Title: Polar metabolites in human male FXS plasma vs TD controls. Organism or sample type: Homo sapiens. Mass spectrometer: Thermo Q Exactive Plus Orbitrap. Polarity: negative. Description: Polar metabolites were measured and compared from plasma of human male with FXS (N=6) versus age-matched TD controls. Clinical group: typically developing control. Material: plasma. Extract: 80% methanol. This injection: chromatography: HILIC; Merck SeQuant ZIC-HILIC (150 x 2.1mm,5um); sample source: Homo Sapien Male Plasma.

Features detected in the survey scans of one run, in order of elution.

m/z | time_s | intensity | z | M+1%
128.034 | 53 | 8.2e5 | - | -
131.035 | 53 | 8.2e5 | - | -
120.065 | 57 | 3.9e5 | - | -
190.061 | 59 | 7.2e4 | - | -
152.038 | 60 | 8.6e4 | - | -
103.002 | 60 | 7.1e4 | - | -
100.998 | 61 | 1.0e5 | - | -
189.089 | 61 | 7.8e4 | - | -
143.070 | 61 | 6.7e4 | - | -
149.082 | 61 | 6.6e4 | - | -
131.035 | 63 | 8.2e5 | - | -
170.081 | 64 | 7.1e4 | - | -
164.034 | 67 | 6.6e4 | - | -
149.054 | 70 | 8.9e4 | - | -
106.036 | 70 | 8.7e4 | - | -
212.057 | 72 | 1.0e5 | - | -
136.014 | 72 | 1.0e5 | - | -
137.071 | 72 | 9.1e4 | - | -
170.046 | 72 | 8.7e4 | - | -
119.043 | 72 | 7.9e4 | - | -
93.044 | 72 | 7.1e4 | - | -
73.016 | 72 | 7.1e4 | - | -
187.098 | 72 | 7.0e4 | - | -
149.071 | 72 | 6.9e4 | - | -
94.003 | 73 | 2.7e5 | - | -
120.019 | 73 | 2.6e5 | - | -
162.078 | 73 | 2.3e5 | - | -
176.082 | 73 | 1.4e5 | - | -
115.014 | 73 | 1.4e5 | - | -
104.024 | 73 | 1.4e5 | - | -
97.003 | 73 | 1.4e5 | - | -
79.029 | 73 | 1.2e5 | - | -
158.054 | 73 | 1.1e5 | - | -
215.093 | 73 | 1.1e5 | - | -
187.073 | 73 | 1.1e5 | - | -
94.040 | 73 | 1.0e5 | - | -
190.061 | 73 | 1.0e5 | - | -
115.029 | 73 | 9.9e4 | - | -
201.089 | 73 | 9.5e4 | - | -
84.019 | 73 | 9.0e4 | - | -
141.029 | 73 | 8.7e4 | - | -
135.038 | 73 | 8.5e4 | - | -
125.071 | 73 | 8.3e4 | - | -
84.044 | 73 | 8.1e4 | - | -
149.082 | 73 | 7.8e4 | - | -
154.061 | 73 | 7.2e4 | - | -
187.081 | 73 | 7.1e4 | - | -
139.014 | 73 | 7.1e4 | - | -
127.014 | 73 | 6.8e4 | - | -
137.023 | 77 | 8.7e4 | - | -
105.018 | 77 | 6.6e4 | - | -
80.964 | 79 | 7.8e5 | - | -
76.003 | 79 | 3.0e5 | - | -
147.030 | 79 | 2.0e5 | - | -
100.998 | 79 | 1.2e5 | - | -
149.082 | 79 | 1.1e5 | - | -
84.019 | 79 | 1.1e5 | - | -
144.019 | 79 | 9.6e4 | - | -
122.054 | 79 | 8.6e4 | - | -
167.045 | 79 | 7.0e4 | - | -
146.046 | 79 | 6.6e4 | - | -
238.085 | 79 | 6.5e4 | - | -
99.044 | 80 | 7.3e4 | - | -
127.039 | 82 | 7.7e4 | - | -
162.019 | 85 | 6.7e4 | - | -
137.046 | 86 | 1.2e5 | - | -
218.068 | 86 | 1.1e5 | - | -
123.030 | 86 | 1.0e5 | - | -
140.034 | 89 | 9.0e4 | - | -
126.027 | 90 | 9.4e4 | - | -
126.030 | 90 | 7.4e4 | - | -
151.070 | 90 | 6.8e4 | - | -
94.982 | 96 | 7.3e4 | - | -
106.036 | 98 | 7.3e4 | - | -
84.019 | 99 | 7.7e4 | - | -
94.976 | 101 | 6.6e4 | - | -
156.056 | 102 | 2.4e5 | - | -
196.062 | 102 | 2.0e5 | - | -
151.061 | 102 | 1.5e5 | - | -
155.035 | 102 | 1.5e5 | - | -
100.998 | 102 | 1.2e5 | - | -
213.078 | 102 | 1.1e5 | - | -
189.041 | 102 | 1.1e5 | - | -
123.066 | 102 | 1.1e5 | - | -
158.054 | 102 | 1.1e5 | - | -
121.059 | 102 | 1.0e5 | - | -
187.073 | 102 | 9.9e4 | - | -
137.046 | 102 | 9.7e4 | - | -
217.073 | 102 | 9.6e4 | - | -
218.068 | 102 | 9.5e4 | - | -
123.030 | 102 | 8.6e4 | - | -
144.019 | 102 | 8.1e4 | - | -
218.104 | 102 | 8.0e4 | - | -
79.029 | 102 | 7.9e4 | - | -
219.088 | 102 | 7.6e4 | - | -
190.061 | 102 | 7.5e4 | - | -
155.045 | 102 | 7.4e4 | - | -
207.088 | 102 | 7.4e4 | - | -
168.049 | 102 | 7.0e4 | - | -
154.983 | 105 | 9.6e4 | - | -
465.305 | 105 | 8.2e5 | 1 | 33
509.331 | 105 | 1.4e5 | - | -
222.093 | 105 | 1.2e5 | - | -
495.316 | 105 | 8.2e4 | - | -
332.676 | 105 | 8.2e4 | - | -
647.249 | 105 | 7.6e4 | - | -
280.242 | 106 | 2.7e5 | - | -
499.150 | 106 | 1.6e5 | - | -
513.166 | 106 | 1.0e5 | - | -
584.300 | 107 | 3.2e5 | 1 | 28
498.931 | 108 | 7.3e5 | 1 | 9
266.225 | 108 | 2.3e5 | 2 | 53
332.174 | 108 | 2.1e5 | - | -
280.743 | 108 | 2.0e5 | - | -
215.085 | 108 | 1.9e5 | - | -
321.211 | 108 | 1.2e5 | - | -
661.440 | 108 | 1.1e5 | - | -
293.180 | 108 | 6.7e5 | 1 | 18
288.740 | 108 | 6.1e5 | - | -
534.303 | 108 | 4.1e5 | 1 | 27
561.489 | 108 | 3.6e5 | 1 | 40
277.719 | 108 | 3.5e5 | - | -
484.306 | 108 | 3.4e5 | 1 | 25
381.374 | 108 | 1.9e5 | - | -
395.389 | 108 | 1.8e5 | - | -
279.164 | 108 | 1.4e5 | - | -
412.967 | 108 | 1.4e5 | - | -
462.963 | 108 | 1.3e5 | - | -
365.343 | 108 | 1.2e5 | - | -
393.374 | 108 | 1.1e5 | - | -
634.297 | 108 | 1.1e5 | - | -
337.206 | 108 | 9.4e4 | - | -
131.035 | 109 | 8.0e5 | - | -
885.550 | 109 | 4.4e5 | 1 | 54
264.210 | 109 | 4.3e5 | - | -
529.427 | 109 | 3.7e5 | - | -
309.174 | 109 | 2.6e5 | - | -
398.937 | 109 | 2.2e5 | - | -
252.210 | 109 | 1.9e5 | - | -
421.227 | 109 | 1.8e5 | - | -
261.717 | 109 | 1.5e5 | - | -
353.200 | 109 | 1.3e5 | - | -
236.178 | 109 | 7.4e5 | - | -
250.194 | 109 | 6.0e5 | - | -
251.202 | 109 | 4.8e5 | - | -
289.247 | 109 | 4.7e5 | 2 | 40
265.218 | 109 | 3.4e5 | 2 | 47
505.427 | 109 | 2.4e5 | - | -
368.976 | 109 | 2.4e5 | - | -
417.211 | 109 | 2.2e5 | - | -
489.278 | 109 | 2.0e5 | - | -
504.414 | 109 | 1.7e5 | - | -
533.458 | 109 | 1.7e5 | - | -
515.411 | 109 | 1.6e5 | - | -
605.407 | 109 | 1.5e5 | - | -
367.231 | 109 | 1.4e5 | - | -
527.411 | 109 | 1.3e5 | - | -
367.358 | 109 | 1.2e5 | - | -
391.358 | 109 | 1.2e5 | - | -
479.284 | 109 | 1.0e5 | - | -
279.735 | 111 | 6.4e5 | - | -
285.215 | 111 | 4.3e5 | - | -
748.530 | 111 | 4.2e5 | 1 | 53
329.249 | 111 | 4.1e5 | - | -
238.194 | 111 | 3.6e5 | - | -
272.709 | 111 | 2.7e5 | - | -
531.442 | 111 | 2.4e5 | - | -
746.514 | 111 | 2.4e5 | - | -
750.544 | 111 | 2.0e5 | - | -
722.514 | 111 | 2.0e5 | - | -
323.169 | 111 | 1.8e5 | - | -
235.170 | 111 | 1.6e5 | - | -
283.137 | 111 | 1.4e5 | - | -
551.469 | 111 | 7.1e5 | 1 | 45
244.908 | 111 | 7.1e5 | - | -
246.905 | 111 | 6.9e5 | - | -
275.231 | 111 | 6.5e5 | 2 | 37
294.220 | 111 | 5.2e5 | 2 | 35
411.385 | 111 | 3.6e5 | - | -
284.236 | 111 | 3.3e5 | 2 | 48
321.174 | 111 | 3.0e5 | - | -
248.902 | 111 | 2.6e5 | - | -
353.342 | 111 | 2.0e5 | - | -
353.216 | 111 | 1.9e5 | - | -
459.348 | 111 | 1.8e5 | - | -
264.711 | 111 | 1.7e5 | - | -
409.369 | 111 | 1.4e5 | - | -
339.327 | 111 | 1.2e5 | - | -
337.185 | 111 | 1.1e5 | - | -
525.453 | 111 | 1.1e5 | - | -
312.291 | 111 | 1.0e5 | - | -
427.216 | 111 | 9.1e4 | - | -
237.186 | 112 | 6.2e5 | 2 | 22
258.693 | 112 | 5.5e5 | - | -
273.215 | 112 | 5.1e5 | 2 | 40
569.479 | 112 | 4.2e5 | - | -
579.500 | 112 | 4.1e5 | - | -
301.217 | 112 | 3.9e5 | - | -
261.215 | 112 | 3.8e5 | - | -
395.190 | 112 | 3.6e5 | - | -
249.186 | 112 | 2.6e5 | - | -
293.212 | 112 | 2.6e5 | - | -
257.201 | 112 | 2.2e5 | - | -
304.735 | 112 | 1.8e5 | - | -
263.202 | 112 | 1.7e5 | - | -
97.181 | 112 | 1.3e5 | - | -
305.179 | 112 | 1.3e5 | - | -
309.153 | 112 | 1.3e5 | - | -
305.215 | 112 | 1.2e5 | - | -
501.395 | 112 | 7.8e5 | 1 | 33
589.448 | 112 | 6.1e5 | - | -
565.448 | 112 | 6.0e5 | - | -
547.438 | 112 | 5.8e5 | 1 | 33
475.380 | 112 | 5.5e5 | 1 | 34
309.280 | 112 | 5.4e5 | 1 | 23
545.422 | 112 | 5.2e5 | 1 | 36
282.220 | 112 | 5.2e5 | 2 | 33
496.409 | 112 | 5.2e5 | - | -
571.437 | 112 | 4.4e5 | - | -
451.380 | 112 | 4.3e5 | 1 | 29
429.374 | 112 | 3.8e5 | 1 | 28
307.264 | 112 | 3.8e5 | 1 | 21
272.207 | 112 | 3.4e5 | - | -
609.474 | 112 | 3.2e5 | 1 | 39
437.364 | 112 | 3.0e5 | 1 | 35
441.395 | 112 | 2.9e5 | - | -
257.183 | 112 | 2.9e5 | 2 | 52
250.695 | 112 | 2.8e5 | - | -
439.379 | 112 | 2.7e5 | - | -
353.826 | 112 | 2.4e5 | - | -
244.677 | 112 | 2.3e5 | - | -
513.417 | 112 | 2.3e5 | - | -
242.189 | 112 | 2.3e5 | - | -
534.389 | 112 | 2.1e5 | - | -
370.158 | 112 | 2.1e5 | - | -
239.060 | 112 | 2.1e5 | - | -
530.430 | 112 | 2.0e5 | - | -
236.680 | 112 | 1.9e5 | - | -
611.489 | 112 | 1.7e5 | - | -
423.385 | 112 | 1.7e5 | - | -
331.264 | 112 | 1.7e5 | - | -
251.703 | 112 | 1.7e5 | - | -
421.369 | 112 | 1.6e5 | - | -
587.432 | 112 | 1.5e5 | - | -
463.379 | 112 | 1.4e5 | - | -
543.406 | 112 | 1.3e5 | - | -
564.436 | 112 | 1.2e5 | - | -
351.828 | 112 | 1.2e5 | - | -
231.186 | 112 | 1.2e5 | - | -
472.352 | 112 | 1.0e5 | - | -
553.483 | 112 | 8.8e4 | - | -
479.411 | 112 | 8.1e4 | - | -
271.228 | 113 | 8.4e5 | 1 | 19
221.154 | 113 | 7.4e5 | - | -
844.571 | 113 | 6.7e5 | 1 | 40
843.560 | 113 | 6.6e5 | - | -
212.178 | 113 | 6.3e5 | 2 | 32
503.412 | 113 | 5.9e5 | - | -
267.233 | 113 | 5.7e5 | - | -
210.162 | 113 | 5.5e5 | - | -
451.343 | 113 | 5.2e5 | - | -
279.614 | 113 | 4.6e5 | - | -
254.189 | 113 | 4.5e5 | 2 | 53
433.333 | 113 | 4.4e5 | 1 | 38
311.874 | 113 | 4.2e5 | - | -
435.348 | 113 | 4.2e5 | 1 | 39
477.396 | 113 | 4.1e5 | - | -
305.249 | 113 | 3.2e5 | - | -
228.173 | 113 | 2.7e5 | - | -
242.220 | 113 | 1.9e5 | - | -
265.181 | 113 | 1.6e5 | - | -
234.173 | 113 | 1.5e5 | - | -
497.168 | 113 | 1.5e5 | - | -
422.336 | 113 | 1.4e5 | - | -
473.364 | 114 | 8.3e5 | 1 | 29
266.189 | 114 | 3.2e5 | - | -
249.078 | 114 | 3.1e5 | - | -
226.175 | 114 | 2.6e5 | - | -
580.503 | 114 | 1.8e5 | - | -
477.359 | 114 | 1.5e5 | - | -
229.170 | 114 | 1.4e5 | - | -
497.385 | 114 | 1.2e5 | - | -
605.443 | 114 | 1.1e5 | - | -
846.588 | 115 | 6.0e5 | 1 | 54
269.131 | 115 | 5.4e5 | - | -
419.317 | 115 | 5.1e5 | - | -
515.375 | 115 | 4.8e5 | 1 | 47
453.359 | 115 | 4.8e5 | 1 | 33
149.046 | 115 | 3.8e5 | - | -
173.046 | 115 | 3.7e5 | - | -
171.102 | 115 | 3.4e5 | - | -
146.035 | 115 | 3.2e5 | - | -
217.170 | 115 | 3.1e5 | - | -
177.077 | 115 | 3.0e5 | - | -
313.239 | 115 | 3.0e5 | - | -
440.347 | 115 | 2.9e5 | - | -
225.168 | 115 | 2.8e5 | - | -
240.675 | 115 | 2.6e5 | - | -
108.055 | 115 | 2.6e5 | - | -
826.561 | 115 | 2.5e5 | - | -
469.354 | 115 | 2.5e5 | - | -
471.348 | 115 | 2.3e5 | - | -
133.040 | 115 | 2.0e5 | - | -
671.466 | 115 | 6.7e5 | 1 | 40
421.333 | 115 | 6.6e5 | - | -
423.349 | 115 | 6.1e5 | 1 | 24
443.317 | 115 | 5.8e5 | 1 | 39
533.385 | 115 | 4.8e5 | - | -
523.438 | 115 | 4.7e5 | 1 | 41
299.259 | 115 | 4.6e5 | - | -
485.386 | 115 | 4.5e5 | 1 | 30
425.328 | 115 | 3.2e5 | - | -
512.404 | 115 | 3.1e5 | - | -
447.134 | 115 | 3.1e5 | - | -
455.339 | 115 | 3.0e5 | - | -
426.367 | 115 | 2.9e5 | - | -
563.432 | 115 | 2.9e5 | - | -
499.380 | 115 | 2.8e5 | - | -
275.195 | 115 | 2.7e5 | - | -
487.343 | 115 | 2.7e5 | - | -
229.054 | 115 | 2.6e5 | - | -
220.941 | 115 | 2.4e5 | - | -
411.348 | 115 | 2.2e5 | - | -
479.375 | 115 | 2.2e5 | - | -
566.451 | 115 | 2.1e5 | - | -
607.459 | 115 | 1.9e5 | - | -
461.364 | 115 | 1.9e5 | - | -
459.312 | 115 | 1.9e5 | - | -
239.202 | 115 | 1.8e5 | - | -
409.332 | 115 | 1.8e5 | - | -
276.202 | 115 | 1.8e5 | - | -
531.370 | 115 | 1.7e5 | - | -
452.346 | 115 | 1.6e5 | - | -
469.390 | 115 | 1.6e5 | - | -
264.891 | 115 | 1.6e5 | - | -
481.390 | 115 | 1.5e5 | - | -
572.441 | 115 | 1.4e5 | - | -
399.221 | 115 | 1.4e5 | - | -
570.483 | 115 | 1.3e5 | - | -
455.374 | 115 | 1.0e5 | - | -
159.067 | 116 | 6.9e5 | - | -
435.312 | 116 | 6.7e5 | 1 | 28
241.181 | 116 | 6.6e5 | 2 | 31
218.160 | 116 | 6.5e5 | - | -
219.167 | 116 | 6.3e5 | - | -
255.197 | 116 | 5.9e5 | 2 | 28
280.622 | 116 | 5.6e5 | 2 | 30
431.317 | 116 | 5.5e5 | 1 | 39
237.149 | 116 | 5.5e5 | - | -
230.160 | 116 | 5.3e5 | 2 | 27
232.677 | 116 | 4.6e5 | - | -
840.541 | 116 | 4.0e5 | - | -
255.222 | 116 | 3.7e5 | - | -
209.154 | 116 | 3.6e5 | - | -
870.587 | 116 | 3.1e5 | - | -
697.482 | 116 | 3.0e5 | - | -
217.152 | 116 | 3.0e5 | - | -
449.328 | 116 | 2.9e5 | - | -
208.146 | 116 | 2.6e5 | - | -
315.254 | 116 | 2.3e5 | - | -
869.574 | 116 | 2.3e5 | - | -
111.055 | 116 | 2.2e5 | - | -
215.154 | 116 | 2.1e5 | - | -
828.577 | 116 | 2.0e5 | - | -
310.838 | 116 | 1.9e5 | - | -
280.116 | 116 | 1.3e5 | - | -
210.664 | 116 | 1.3e5 | - | -
223.165 | 116 | 1.3e5 | - | -
255.215 | 116 | 1.2e5 | - | -
241.217 | 117 | 7.6e5 | - | -
244.175 | 117 | 6.8e5 | - | -
225.186 | 117 | 5.5e5 | - | -
371.190 | 117 | 5.3e5 | 1 | 21
583.257 | 117 | 5.0e5 | 1 | 34
457.354 | 117 | 4.7e5 | 1 | 37
417.301 | 117 | 4.6e5 | - | -
482.357 | 117 | 3.7e5 | - | -
409.296 | 117 | 3.4e5 | 1 | 29
551.396 | 117 | 3.3e5 | - | -
393.302 | 117 | 3.0e5 | - | -
553.411 | 117 | 2.7e5 | - | -
695.466 | 117 | 2.3e5 | - | -
590.452 | 117 | 2.1e5 | - | -
405.301 | 117 | 2.1e5 | - | -
274.186 | 117 | 1.8e5 | - | -
407.317 | 117 | 1.8e5 | - | -
224.160 | 117 | 1.7e5 | - | -
475.343 | 117 | 1.4e5 | - | -
236.096 | 118 | 7.6e5 | - | -
240.173 | 118 | 6.7e5 | - | -
195.138 | 118 | 5.5e5 | - | -
507.369 | 118 | 5.1e5 | - | -
211.170 | 118 | 5.0e5 | - | -
205.159 | 118 | 4.9e5 | - | -
239.165 | 118 | 4.6e5 | - | -
197.154 | 118 | 4.2e5 | - | -
239.075 | 118 | 4.1e5 | - | -
505.354 | 118 | 3.1e5 | - | -
441.359 | 118 | 2.7e5 | - | -
266.889 | 118 | 2.0e5 | - | -
